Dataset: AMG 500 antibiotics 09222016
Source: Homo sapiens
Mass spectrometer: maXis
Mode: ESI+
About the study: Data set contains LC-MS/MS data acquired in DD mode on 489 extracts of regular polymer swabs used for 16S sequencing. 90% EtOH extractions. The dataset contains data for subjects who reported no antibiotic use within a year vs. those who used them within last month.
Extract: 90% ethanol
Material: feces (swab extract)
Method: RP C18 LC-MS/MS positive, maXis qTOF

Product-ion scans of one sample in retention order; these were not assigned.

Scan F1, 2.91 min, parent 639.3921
Ion m/z: 80.0523 81.0695 87.0445 89.0602 102.0663 109.1024 117.0908 124.0828 133.0854 139.1119 146.0947 155.1032 177.1125 199.1334 200.1353 221.1341 225.1516 229.1438 230.1479 243.1547 273.1634 317.1997 331.2197 556.2737 625.3793 636.3618 637.3464 637.3754
Relative intensity: 4 3 4 30 8 6 3 3 21 5 6 5 12 100 7 3 3 17 3 7 4 3 3 4 4 36 5 8

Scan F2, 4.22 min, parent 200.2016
Ion m/z: 81.0696 88.0743 118.0746 157.9641 172.9713 200.2038
Relative intensity: 16 8 7 16 14 100

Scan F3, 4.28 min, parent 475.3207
Ion m/z: 80.0552 81.0691 87.0435 89.0592 95.0853 102.0679 117.0904 121.0650 124.0811 133.0859 155.1015 177.1123 183.1735 227.2015 228.2047 473.3051
Relative intensity: 3 3 5 26 4 4 2 3 2 23 2 6 2 100 13 2

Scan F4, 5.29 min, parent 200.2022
Ion m/z: 83.0851 84.0762 89.0797 94.9282 95.0856 155.9764 200.2023
Relative intensity: 4 5 5 6 8 7 100

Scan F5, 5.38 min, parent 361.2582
Ion m/z: 81.0668 85.1010 95.0848 109.1030 110.1069 123.1160 134.1041 183.1723 184.1770 185.0965 213.1611 217.0197 226.8711 227.0428 227.1596 227.2013 228.0967 228.1786 228.2093 229.2108 233.0962 255.2334 256.2398 293.2336
Relative intensity: 4 4 7 5 4 5 5 11 3 5 4 6 3 2 4 100 4 4 12 3 3 88 2 3

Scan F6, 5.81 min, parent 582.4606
Ion m/z: 89.0596 133.0862 283.2654 284.2686 565.4343 582.4600
Relative intensity: 3 3 100 18 6 3

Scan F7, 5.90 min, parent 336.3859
Ion m/z: 119.1354 136.1631 150.1507 152.1666 165.1560 194.1585 195.1667 224.2168 225.2211 336.3854
Relative intensity: 2 2 10 4 2 5 9 74 6 100

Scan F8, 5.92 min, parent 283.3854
Ion m/z: 81.1036 83.1193 87.0788 89.0994 95.1253 97.1053 99.1214 105.1131 109.1124 125.1490 133.1422 135.1743 139.1759
Relative intensity: 77 29 24 26 54 24 39 36 24 24 100 35 21

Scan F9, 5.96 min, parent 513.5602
Ion m/z: 81.1078 89.0981 95.1258 109.1472 121.1536 133.1432 142.0869 155.1665 177.1877 217.2000 231.1823 275.2285 276.2293 415.4155 455.5332 456.5402 513.5596
Relative intensity: 1 3 1 1 1 5 2 1 2 1 2 6 1 1 2 1 100

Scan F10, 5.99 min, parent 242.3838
Ion m/z: 85.1366 113.1791 161.1943 242.3845
Relative intensity: 13 3 4 100

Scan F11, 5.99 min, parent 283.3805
Ion m/z: 81.1019 83.1175 84.1161 87.0801 88.1106 90.0817 95.1233 96.1254 100.1163 109.1476 111.1238 114.1372 119.1360 123.1672 125.1464 135.1731 139.1660 145.1812 157.1611 182.2356 195.2493 197.1472 201.0988 214.1845 252.2285 273.0479 281.7163
Relative intensity: 100 31 25 23 24 22 61 17 38 80 14 20 20 35 31 29 19 17 26 27 23 27 29 23 11 31 11

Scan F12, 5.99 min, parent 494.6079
Ion m/z: 80.0883 81.1016 83.1173 87.0804 89.0955 95.1236 102.1108 103.0812 107.1120 109.1481 111.1168 113.1015 121.1513 124.1313 133.1402 134.1458 146.1535 155.1651 167.2191 177.1850 221.2292 239.2401 243.2242 283.2879 311.3576 477.5733 478.5784 492.5136
Relative intensity: 6 6 7 18 100 10 6 2 7 9 3 2 3 6 64 3 4 6 2 22 10 3 3 3 3 7 2 3

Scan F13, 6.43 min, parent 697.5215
Ion m/z: 89.0591 133.0853 171.1383 172.1421 177.1115 199.1709 227.2013 228.2048 229.2091 311.2955 312.2985 501.3016 637.4872 638.4899 697.5297
Relative intensity: 3 4 100 11 4 3 97 15 2 70 13 3 4 2 15

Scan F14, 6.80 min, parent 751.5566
Ion m/z: 171.1381 199.1698 200.1731 227.2012 228.2043 255.2342
Relative intensity: 2 96 11 100 13 2

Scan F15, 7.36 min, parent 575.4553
Ion m/z: 171.1396 199.1705 200.1743 227.2019 228.2056 255.2326 256.2380
Relative intensity: 14 97 12 100 14 22 3

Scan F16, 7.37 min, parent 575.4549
Ion m/z: 171.1384 199.1711 200.1730 227.2024 228.2059 255.2345 256.2367
Relative intensity: 13 99 11 100 15 21 4

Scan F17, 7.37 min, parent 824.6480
Ion m/z: 79.0538 81.0720 89.0599 109.1023 133.0995 135.1192 143.1086 145.0966 149.1327 157.1001 171.1392 199.1715 200.1732 221.1447 227.2020 228.2085 255.2355 283.2648 311.2982 312.3008 359.2830 525.4730 585.4926 645.5159 820.5472 820.5947 822.6193 824.6506
Relative intensity: 1 1 1 1 1 1 4 1 2 1 5 4 3 1 34 10 6 9 7 2 2 1 1 2 2 1 1 100

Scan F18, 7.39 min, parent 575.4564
Ion m/z: 171.1395 199.1709 200.1739 227.2023 228.2067 255.2343
Relative intensity: 18 92 11 100 13 20

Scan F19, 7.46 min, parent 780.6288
Ion m/z: 95.0835 117.0935 133.0882 156.1057 171.1404 172.1445 175.1362 199.1720 227.2041 228.2072 229.2116 255.2358 283.2663 284.2698 311.2982 780.6297
Relative intensity: 1 1 1 1 14 2 1 2 41 6 1 3 13 2 1 100

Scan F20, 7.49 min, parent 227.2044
Ion m/z: 82.0719 83.0861 133.9489 227.2034
Relative intensity: 5 17 10 100

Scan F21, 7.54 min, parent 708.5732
Ion m/z: 199.1748 227.2054 228.2096 255.2389 708.5737
Relative intensity: 3 100 13 2 12

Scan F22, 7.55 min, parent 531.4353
Ion m/z: 95.0883 171.1410 172.1423 199.1739 200.1783 227.2059 228.2095 255.2374 256.2417
Relative intensity: 2 18 2 100 11 88 12 19 5

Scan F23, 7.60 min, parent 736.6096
Ion m/z: 85.1032 109.1049 133.0905 143.1103 171.1417 199.1726 227.2054 228.2084 229.2082 231.2191 255.2381 256.2481 283.2692 309.2844 311.3007 367.3657 368.3701 733.5172 736.6111
Relative intensity: 1 2 3 1 5 3 50 8 1 1 5 1 6 1 5 19 3 1 100

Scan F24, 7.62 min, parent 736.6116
Ion m/z: 89.0605 93.0725 133.0921 135.1212 143.1120 171.1408 177.1197 199.1733 200.1827 227.2064 228.2104 235.2640 255.2411 256.2455 263.1936 283.2683 284.2733 311.3050 312.3069 316.2857 359.2916 367.3672 368.3752 369.2295 437.3618 499.4694 500.4651 736.6111
Relative intensity: 1 1 3 2 6 2 1 3 2 44 3 1 5 2 1 3 2 12 2 1 1 24 3 1 1 1 2 100

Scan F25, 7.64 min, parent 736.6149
Ion m/z: 81.0726 89.0594 98.9900 111.1206 121.1012 135.1189 143.1105 146.1130 171.1456 175.1363 187.1349 199.1723 227.2064 228.2105 255.2439 256.2468 283.2705 289.2634 309.2866 311.3024 312.3118 321.2275 363.9696 367.3682 368.3715 369.3768 394.7805 736.6128
Relative intensity: 3 4 2 2 2 2 21 2 6 3 2 5 49 3 5 2 3 2 7 30 7 2 2 18 8 3 2 100

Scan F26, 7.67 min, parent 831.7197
Ion m/z: 227.2078 264.2773 283.2713 284.2758 285.2802 311.3039 312.3074 313.3138
Relative intensity: 2 2 100 21 2 93 21 2

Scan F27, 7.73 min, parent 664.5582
Ion m/z: 199.1767 227.2086 228.2133 255.2401 664.5571
Relative intensity: 4 100 17 4 12

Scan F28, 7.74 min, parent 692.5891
Ion m/z: 101.0884 117.0953 133.0885 143.1122 144.1174 147.1204 171.1446 172.1270 175.1431 177.1176 200.1786 227.1761 227.2098 228.2121 233.1856 256.2373 283.2715 299.2665 309.2924 311.3050 312.3074 321.2412 359.2937 367.3662 395.3159 670.6013 689.3459 692.5916
Relative intensity: 1 4 1 10 2 1 5 1 2 1 1 2 48 11 2 1 4 1 6 12 3 1 3 5 2 1 1 100

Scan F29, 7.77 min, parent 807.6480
Ion m/z: 227.2094 228.2122 255.2419 256.2452
Relative intensity: 100 13 97 16

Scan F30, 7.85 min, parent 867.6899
Ion m/z: 98.9882 116.9989 171.1460 199.1779 227.2109 228.2155 255.2429 256.2460 267.1814 283.2747 311.3101 387.3265 435.3788 593.3004 807.6501
Relative intensity: 25 2 4 8 96 12 100 17 3 6 3 2 5 3 2

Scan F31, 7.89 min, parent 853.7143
Ion m/z: 199.1781 200.1806 227.2130 255.2445 283.2771 284.2804 309.2945 310.2979 311.3099 312.3124 313.3154 849.7587 850.7014 850.7598 851.6984 853.7134
Relative intensity: 3 1 1 1 8 4 3 1 7 4 1 3 2 1 1 100

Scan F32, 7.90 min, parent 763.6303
Ion m/z: 227.2120 228.2152 255.2445 256.2480
Relative intensity: 100 14 96 17

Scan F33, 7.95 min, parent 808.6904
Ion m/z: 89.0633 171.1467 172.1519 199.1783 227.2122 228.2156 255.2453 256.2476 283.2786 303.2332 311.3116 312.3139 313.3199 355.3467 808.6907
Relative intensity: 1 49 6 2 25 3 22 4 3 1 48 12 1 1 100

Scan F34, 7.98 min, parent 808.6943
Ion m/z: 89.0622 95.0890 111.1222 123.0892 171.1482 172.1509 199.1801 215.1775 227.2131 228.2169 241.1909 255.2463 256.2485 257.2519 264.2792 283.2805 309.2929 310.3144 311.3102 312.3199 371.3594 767.8644 804.5916 805.5828 806.6806 808.6915
Relative intensity: 1 1 1 1 5 2 4 1 21 2 1 24 3 1 1 1 1 1 5 2 1 1 1 1 1 100

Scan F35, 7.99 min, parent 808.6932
Ion m/z: 82.8912 95.0901 131.0931 135.1095 165.0846 171.1492 199.1813 200.1866 202.1935 215.1609 227.2142 228.2166 243.1491 244.1845 246.8378 254.2258 255.2474 256.2490 261.1708 282.2713 283.2775 309.2984 310.3000 311.3114 485.3501 543.3588 806.6766 808.6950
Relative intensity: 1 1 1 1 1 3 15 3 1 1 16 3 1 1 1 1 20 3 1 1 5 8 2 6 1 1 4 100

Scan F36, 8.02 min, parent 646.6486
Ion m/z: 81.0737 95.0920 96.0900 250.2634 252.2831 262.2696 263.2731 264.2843 265.2867 266.2953 280.2801 282.2943 283.2982 610.6204 611.6398 628.6393 629.6412 630.6451 632.6299
Relative intensity: 3 2 3 4 7 63 4 100 15 2 13 12 2 10 5 49 19 4 3

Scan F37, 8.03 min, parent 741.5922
Ion m/z: 227.2141 228.2192 255.2467 256.2490 283.2784 737.6393 738.6404 741.5914
Relative intensity: 2 1 3 2 1 1 1 100

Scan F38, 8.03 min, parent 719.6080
Ion m/z: 227.2142 228.2177 255.2469 256.2514
Relative intensity: 97 14 100 15

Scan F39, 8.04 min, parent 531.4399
Ion m/z: 83.0882 85.1043 86.9955 97.1075 99.1213 105.0061 106.0078 107.0009 111.1230 119.0212 123.0181 124.0192 125.1386 147.0566 159.0230 169.2057 241.2275 273.2058 274.2032 291.2174 292.2234 345.2318 346.2324 347.2239 469.4448 531.4424
Relative intensity: 4 17 3 11 16 100 3 3 7 3 26 4 3 3 2 9 4 11 4 13 2 26 8 2 2 17

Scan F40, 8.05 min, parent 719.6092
Ion m/z: 227.2144 228.2181 255.2475 256.2503 283.2803
Relative intensity: 100 15 95 15 2

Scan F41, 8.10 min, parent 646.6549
Ion m/z: 95.0911 250.2684 252.2863 253.2861 262.2692 263.2737 264.2859 265.2882 280.2806 281.2840 282.2938 283.3023 598.6283 610.6324 611.6298 628.6404 629.6467 630.6461
Relative intensity: 3 4 7 3 82 13 100 20 4 3 12 2 3 12 4 73 27 11

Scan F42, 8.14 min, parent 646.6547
Ion m/z: 82.0700 95.0916 96.0873 250.2699 252.2866 262.2712 263.2733 264.2866 265.2904 266.2926 280.2825 281.2821 282.3004 598.6281 599.6281 610.6296 611.6356 628.6431 629.6480 630.6499
Relative intensity: 2 2 2 4 7 81 16 92 20 2 13 3 13 9 2 16 7 100 42 9

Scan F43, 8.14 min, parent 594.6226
Ion m/z: 79.0562 82.0706 95.0913 215.1460 224.2538 227.2172 236.2529 237.2584 252.2860 253.2895 254.2673 264.2866 265.2903 282.2990 292.3208 311.3180 546.6004 547.6016 558.5951 576.6100 577.6126 578.6161
Relative intensity: 3 4 5 3 6 5 53 8 8 3 6 100 17 10 6 4 3 3 7 52 14 3

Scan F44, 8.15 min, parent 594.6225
Ion m/z: 82.0707 83.0921 224.2550 227.2194 236.2532 237.2571 252.2855 253.2898 254.2641 264.2867 265.2907 282.2989 283.3024 292.3184 546.6010 558.5981 559.6071 576.6111 577.6121 578.6084
Relative intensity: 5 2 5 6 69 10 9 3 9 100 11 15 4 7 2 9 3 42 17 3

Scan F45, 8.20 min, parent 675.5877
Ion m/z: 199.1841 227.2171 228.2202 255.2505 256.2539 283.2832
Relative intensity: 4 100 14 96 15 3

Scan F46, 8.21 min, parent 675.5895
Ion m/z: 199.1843 227.2171 228.2209 255.2505 256.2545 283.2833
Relative intensity: 4 100 13 100 14 5

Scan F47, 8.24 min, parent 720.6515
Ion m/z: 115.1217 133.0961 135.1266 171.1483 172.1505 175.1110 184.0836 189.1337 199.1482 199.1833 200.1073 227.2176 228.2192 255.2506 256.2534 283.2833 284.2826 306.1569 309.3025 311.3121 312.3270 395.4203 433.3375 469.3618 631.3137 712.4805 718.6539 720.6517
Relative intensity: 1 2 1 2 1 1 1 1 2 2 1 24 2 15 2 2 1 1 5 1 1 3 1 1 1 1 2 100

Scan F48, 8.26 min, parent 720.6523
Ion m/z: 95.0978 117.0874 133.0945 159.1257 171.1497 189.0969 199.1874 203.1443 217.2159 227.2168 228.2210 229.2287 255.2504 256.2563 257.2698 283.2872 309.3026 310.3026 311.3236 312.3271 315.2907 317.2082 357.2312 395.4143 396.4280 621.5781 718.6459 720.6513
Relative intensity: 1 1 2 1 1 1 6 1 1 17 3 2 23 4 2 4 6 2 2 1 1 1 1 5 1 1 3 100

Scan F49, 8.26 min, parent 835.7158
Ion m/z: 227.2183 228.2214 255.2518 256.2544 283.2851 284.2881 311.3193
Relative intensity: 67 10 100 14 69 12 2

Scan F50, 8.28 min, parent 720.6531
Ion m/z: 97.1087 98.9922 117.0984 149.1463 170.1454 171.1537 187.0994 199.1497 199.1840 227.2199 232.1519 255.2515 256.2583 283.2840 309.3033 310.3079 311.3188 347.2166 359.3062 395.3871 395.4192 396.4209 397.4355 421.4351 485.5191 545.0355 718.6381 720.6483
Relative intensity: 2 3 3 3 3 4 4 3 20 32 2 28 6 9 18 6 15 3 3 3 11 7 2 3 3 3 3 100

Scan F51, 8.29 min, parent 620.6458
Ion m/z: 81.0763 82.0706 111.1239 250.2753 262.2738 263.2756 264.2906 280.2849 572.6240 584.6248 602.6320 603.6373 604.6393
Relative intensity: 3 2 2 10 100 23 15 11 2 7 49 23 3
